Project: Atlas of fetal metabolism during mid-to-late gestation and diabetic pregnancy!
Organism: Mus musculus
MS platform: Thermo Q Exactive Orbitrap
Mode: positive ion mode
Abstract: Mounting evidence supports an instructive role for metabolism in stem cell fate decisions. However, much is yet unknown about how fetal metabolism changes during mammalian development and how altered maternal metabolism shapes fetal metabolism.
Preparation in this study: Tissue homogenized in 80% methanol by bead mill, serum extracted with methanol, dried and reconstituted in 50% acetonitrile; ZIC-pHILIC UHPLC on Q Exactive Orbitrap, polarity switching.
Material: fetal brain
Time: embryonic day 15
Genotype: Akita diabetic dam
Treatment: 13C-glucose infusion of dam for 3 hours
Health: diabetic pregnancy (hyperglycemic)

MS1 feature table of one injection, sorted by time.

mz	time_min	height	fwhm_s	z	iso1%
246.0481	8.72	2.2e4	22	-	-
217.0812	8.72	1.9e4	72	-	-
312.1305	8.72	1.8e4	19	-	-
262.0256	8.72	1.7e4	19	-	-
220.9989	8.72	1.6e4	16	-	-
284.0410	8.72	1.5e4	19	-	-
141.9803	8.77	2.1e5	13	-	-
282.2781	8.77	2.0e5	165	-	-
142.0068	8.77	1.9e5	22	-	-
446.0449	8.77	1.2e5	22	-	-
847.1188	8.77	9.6e4	16	-	-
466.0190	8.77	8.8e4	16	-	-
142.0306	8.77	8.4e4	25	-	-
315.1846	8.77	8.0e4	22	-	-
587.0649	8.77	6.6e4	16	-	-
142.0692	8.77	5.9e4	31	-	-
156.0242	8.77	5.8e4	71	-	-
576.0719	8.77	5.6e4	13	-	-
494.1314	8.77	5.1e4	19	-	-
146.1647	8.77	4.9e4	16	-	-
646.5814	8.77	4.9e4	12	-	-
607.0378	8.77	4.7e4	16	-	-
728.0814	8.77	4.3e4	12	-	-
304.1601	8.77	4.0e4	16	-	-
280.2623	8.77	3.3e4	65	-	-
290.1447	8.77	2.5e4	13	-	-
256.2626	8.77	2.3e4	133	-	-
204.1337	8.77	2.2e4	16	-	-
431.0896	8.77	2.1e4	19	-	-
282.9208	8.77	1.8e4	12	-	-
559.1555	8.77	1.5e4	25	-	-
151.1113	8.77	1.4e4	19	-	-
331.0014	8.77	1.2e4	19	-	-
276.1544	8.82	2.4e5	19	1	11
305.0261	8.82	1.9e5	25	-	-
142.0461	8.82	9.5e4	25	-	-
343.0109	8.82	9.2e4	22	-	-
156.0542	8.82	7.0e4	28	-	-
157.0735	8.82	6.9e4	68	-	-
250.0501	8.82	6.3e4	53	-	-
